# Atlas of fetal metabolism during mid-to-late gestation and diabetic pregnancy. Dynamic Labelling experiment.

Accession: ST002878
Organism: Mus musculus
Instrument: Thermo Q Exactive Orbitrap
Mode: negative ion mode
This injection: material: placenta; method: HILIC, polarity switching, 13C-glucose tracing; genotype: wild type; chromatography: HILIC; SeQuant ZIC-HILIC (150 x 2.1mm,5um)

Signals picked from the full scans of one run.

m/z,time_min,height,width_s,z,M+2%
355.0961,19.97,1.1e4,20,-,-
315.8839,20.02,3.6e4,452,-,-
155.9577,20.02,2.8e4,400,-,-
352.8401,20.02,1.3e4,432,-,-
118.0074,20.07,1.5e5,458,-,-
183.1011,20.07,9.4e3,79,-,-
160.0611,20.07,8.6e3,16,-,-
329.9230,20.13,6.5e4,358,-,-
292.9151,20.13,4.7e4,301,-,-
392.8328,20.13,2.3e4,482,-,-
470.8508,20.13,1.8e4,298,-,-
525.9705,20.13,1.3e4,235,-,-
332.9073,20.18,2.0e4,282,-,-
552.7991,20.18,1.9e4,351,-,-
156.9547,20.18,1.3e4,49,-,-
191.0182,20.24,1.3e5,131,-,-
370.8917,20.24,2.9e4,295,-,-
352.8815,20.24,2.7e4,291,-,-
193.0251,20.24,1.3e4,75,-,-
234.9559,20.24,1.2e4,151,-,-
377.1405,20.24,1.1e4,62,-,-
566.8379,20.29,3.2e4,298,-,-
447.9940,20.29,2.2e4,354,-,-
270.8923,20.29,2.0e4,321,-,-
412.8607,20.29,1.5e4,419,-,-
174.9655,20.29,1.3e4,317,-,-
156.9472,20.29,1.0e4,203,-,-
548.8277,20.29,9.0e3,19,-,-
229.0710,20.29,8.7e3,46,-,-
630.7755,20.35,1.9e4,304,-,-
166.0455,20.35,1.8e4,279,-,-
334.8839,20.35,1.4e4,396,-,-
393.8610,20.35,1.4e4,393,-,-
411.0877,20.35,1.3e4,101,-,-
274.8906,20.35,1.1e4,75,-,-
209.0665,20.35,1.1e4,20,-,-
232.9357,20.40,1.1e5,381,-,-
296.8737,20.40,2.5e4,445,-,-
192.0216,20.40,1.9e4,128,-,-
526.8456,20.40,1.9e4,183,-,-
